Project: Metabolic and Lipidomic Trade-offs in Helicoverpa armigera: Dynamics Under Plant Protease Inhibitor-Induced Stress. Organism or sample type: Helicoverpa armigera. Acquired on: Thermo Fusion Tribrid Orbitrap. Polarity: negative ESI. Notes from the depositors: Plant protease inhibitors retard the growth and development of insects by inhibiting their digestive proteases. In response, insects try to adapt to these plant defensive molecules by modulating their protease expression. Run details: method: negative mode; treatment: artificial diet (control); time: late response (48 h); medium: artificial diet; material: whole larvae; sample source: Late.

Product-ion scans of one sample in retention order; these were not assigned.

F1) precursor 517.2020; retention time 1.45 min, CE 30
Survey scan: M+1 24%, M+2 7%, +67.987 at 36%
313.2383	100
112.9854	63
335.2206	58
223.0951	37
148.8283	23
148.8380	20
381.2265	17
148.8463	15
317.2103	14
148.8198	14
148.8546	9
297.1538	8
148.8103	8
96.9697	6
186.9860	6
277.8159	5
192.0915	5
170.0508	5
234.2884	5
95.9419	5
148.9127	5
194.8826	5
87.0787	4
204.9315	4
148.1842	4

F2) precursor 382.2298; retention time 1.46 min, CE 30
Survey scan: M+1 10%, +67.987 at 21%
314.2417	100
223.0951	27
224.0983	20
202.1166	17
201.1132	16
318.2136	11
296.2311	11
313.2384	8
336.2240	7
129.0918	7
352.2493	6
297.1526	5
184.1420	4
224.1344	4
130.0949	4
300.2023	3

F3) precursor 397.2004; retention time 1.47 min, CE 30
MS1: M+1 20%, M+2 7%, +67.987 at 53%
313.2383	100
201.1131	31
295.2279	6
183.1389	6
83.0246	3
171.1023	3

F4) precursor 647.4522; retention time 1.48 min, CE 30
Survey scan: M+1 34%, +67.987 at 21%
313.2385	100
397.1904	47
311.2227	45
223.0946	41
335.2204	31
311.1684	23
333.2054	20
174.9557	18
381.2137	16
317.2091	14
418.7699	13
429.3728	12
233.1155	11
256.7867	10
412.0124	10
256.8471	9
193.0832	9
342.8376	9

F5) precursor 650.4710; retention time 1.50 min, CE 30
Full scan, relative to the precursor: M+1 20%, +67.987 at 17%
313.2385	100
314.2416	97
223.0953	61
336.2243	46
335.2207	36
224.0981	34
318.2130	24
317.2097	15
112.9854	9
129.0919	9
76.9079	8
159.9199	7
233.0310	7
257.7246	7

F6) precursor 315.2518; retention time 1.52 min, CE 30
315.2553	100
203.1183	26
202.1165	20
313.2385	11
201.1133	8
297.2432	8
279.2243	5
184.1425	4
171.1026	3
185.1448	3
183.1387	3
173.1075	2
130.0952	2
127.1126	2
129.0919	2
141.1281	2
155.1076	2
295.2288	2
172.1058	2
277.2182	1
126.1004	1
199.1339	1
125.0969	1
200.0997	1
256.3244	1

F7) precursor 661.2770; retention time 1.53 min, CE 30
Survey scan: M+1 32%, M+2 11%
152.9957	100
171.0061	83
78.9586	17
279.2335	14
433.2359	14
593.2724	8
636.7292	6
163.9007	6
406.8666	5
176.0934	4
116.8409	4

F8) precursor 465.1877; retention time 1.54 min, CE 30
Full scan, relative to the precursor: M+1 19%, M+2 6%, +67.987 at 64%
313.2384	100
335.2199	28
223.0948	28
112.9852	21
447.3096	20
429.3028	11
299.2001	9
206.1541	8
151.0399	8
317.2083	8
449.8107	7
351.2165	7
458.7571	7
152.0922	6

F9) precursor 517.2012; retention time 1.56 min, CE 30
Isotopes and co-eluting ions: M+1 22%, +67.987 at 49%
313.2385	100
112.9855	66
335.2208	59
223.0950	26
381.2256	19
297.1519	14
317.2110	12
491.5503	10
331.2253	10
223.2381	9
284.8291	8

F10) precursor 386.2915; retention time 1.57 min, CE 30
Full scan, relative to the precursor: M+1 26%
148.8302	100
148.8374	50
148.8428	48
148.8486	44
148.8191	43
148.8544	33
148.8132	32
112.9852	22
243.1563	22

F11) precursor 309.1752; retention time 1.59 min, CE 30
309.1742	100
291.1967	39
171.1026	34
209.1184	33
137.0971	21
96.9599	19
247.2068	18
185.1182	16
155.1077	15
165.1284	13
181.1234	12
139.1129	11
125.0970	9
83.0498	6
151.1123	6
263.2019	6
163.1124	6
123.0811	5
167.1074	5
273.1863	5
281.2127	5
265.2173	4
99.0813	4
83.0135	4
191.1076	4
113.0969	3
127.1127	3
193.1598	3

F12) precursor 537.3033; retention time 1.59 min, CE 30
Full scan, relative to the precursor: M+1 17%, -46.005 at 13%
252.2051	100
251.2018	55
112.9851	18
477.2810	15
285.3513	7
86.9729	6

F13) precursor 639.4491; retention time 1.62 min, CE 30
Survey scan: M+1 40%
639.4482	100
327.2171	33
313.2380	20
171.1024	18
329.2338	16
311.2224	15
409.2612	15
274.7240	14
321.9621	14
264.1242	12

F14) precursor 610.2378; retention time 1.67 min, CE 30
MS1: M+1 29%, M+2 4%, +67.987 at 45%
277.2172	100
542.2501	44
152.9957	33
474.2627	29
455.2179	10
262.0097	9
280.0204	7

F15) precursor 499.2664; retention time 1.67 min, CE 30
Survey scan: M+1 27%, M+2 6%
302.2206	100
258.2307	37
301.2169	25
257.2271	21
151.0396	15
214.0486	10
100.9332	8
204.1833	7
311.1682	7
203.1812	7
79.1053	6
474.3587	6
221.9246	6
178.9863	6
104.9876	5
78.0568	5
115.0740	5

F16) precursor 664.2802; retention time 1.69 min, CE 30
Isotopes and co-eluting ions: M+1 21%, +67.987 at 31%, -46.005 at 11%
596.2938	100
152.9959	68
148.8335	47
280.2365	26
148.8452	21
148.8269	19
241.0111	17
148.8396	16
148.8154	15
148.8512	15
315.0489	15
316.0525	14
148.8213	13
279.2338	10
206.8848	10
148.8571	10
425.4308	9
351.7080	9
98.1309	8
159.8639	8
411.8860	8
118.1099	8

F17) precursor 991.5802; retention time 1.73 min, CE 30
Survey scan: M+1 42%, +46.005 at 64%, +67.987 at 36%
277.2173	100
474.2623	14
557.9893	3
882.2232	3
267.0298	3

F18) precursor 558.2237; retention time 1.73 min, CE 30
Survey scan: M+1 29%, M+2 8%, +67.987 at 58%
277.2173	100
152.9957	32
558.2231	4
295.9936	4
406.3607	3
474.2620	3
184.9604	3
418.4560	3

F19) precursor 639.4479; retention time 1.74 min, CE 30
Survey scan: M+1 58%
639.4487	100
311.2237	30
327.2189	26
590.3083	23
407.7457	21
361.2046	21
329.2347	20
505.8617	18

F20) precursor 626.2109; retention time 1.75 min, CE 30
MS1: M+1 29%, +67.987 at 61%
277.2173	100
152.9956	32
542.2504	31
148.8353	30
474.2625	17
148.8282	16
311.1687	14
148.8169	14
148.8414	14
148.8526	13
148.8227	13
148.8469	13
580.4095	9
148.8109	9
148.8585	8
332.7308	7
312.1717	7
111.1335	6

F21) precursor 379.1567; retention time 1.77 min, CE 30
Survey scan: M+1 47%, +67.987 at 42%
311.1687	100
295.2276	12
174.9560	7
145.0619	3

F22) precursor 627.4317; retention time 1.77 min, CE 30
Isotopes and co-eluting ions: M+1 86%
311.1686	100
278.2205	5
313.2387	3

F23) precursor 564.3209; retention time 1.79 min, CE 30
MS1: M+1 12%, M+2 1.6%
278.2206	100
279.2234	98
277.2173	88
504.2995	21
242.0798	5

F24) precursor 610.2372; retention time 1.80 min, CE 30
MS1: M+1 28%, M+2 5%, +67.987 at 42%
277.2172	100
542.2498	47
474.2628	35
152.9957	28
455.2186	9
262.0097	9
280.0200	8
277.2434	3

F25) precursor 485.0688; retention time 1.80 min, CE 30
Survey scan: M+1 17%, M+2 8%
367.0283	100
307.0107	85
248.9889	81
327.0172	64
387.0344	60
230.9784	55
309.0064	52
288.9999	52
240.9989	42
259.0095	30
347.0232	21
268.9946	19
96.9926	17
385.0398	12
152.9845	12
449.0331	10
250.9843	9
228.9829	9
239.0033	8
287.0047	8
232.9748	8
469.0363	8
93.0346	7
218.9589	7
381.2666	6
129.9382	6
409.7448	6
328.1248	6

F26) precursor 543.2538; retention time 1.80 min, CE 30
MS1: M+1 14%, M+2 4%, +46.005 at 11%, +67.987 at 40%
278.2207	100
277.2169	32
152.9956	30
475.2656	12
148.8356	11
543.2541	9
196.0379	6
148.8284	6
148.8527	5
148.8230	5
148.8412	5
148.8171	4
148.8469	4
279.2319	3
280.0205	3

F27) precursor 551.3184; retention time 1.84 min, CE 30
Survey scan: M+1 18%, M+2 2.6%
266.2208	100
265.2174	61
491.2971	9

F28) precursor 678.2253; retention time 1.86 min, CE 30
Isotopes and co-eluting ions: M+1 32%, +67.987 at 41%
277.2175	100
542.2489	92
474.2628	47
152.9955	20
455.2173	16
280.0199	13
112.9852	11
196.0380	10
377.0603	9
545.0355	9
147.0580	8
365.9748	8
214.0487	8
165.9989	6
87.9211	6

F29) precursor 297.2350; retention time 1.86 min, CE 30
297.2344	100
183.0118	36
279.2219	20
253.2183	19
133.9208	12
259.9981	11

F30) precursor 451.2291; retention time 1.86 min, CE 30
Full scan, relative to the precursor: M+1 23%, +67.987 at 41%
315.2540	100
337.2358	56
112.9854	28
148.8302	22
148.8373	13
335.2206	12
148.8430	11
148.8187	11
148.8486	11
148.8244	9
148.8129	7
279.7125	7
263.3225	6
296.0788	5
416.0393	5
331.0815	5
254.2207	5
267.7020	5
374.8262	5
228.0444	5
314.0695	4
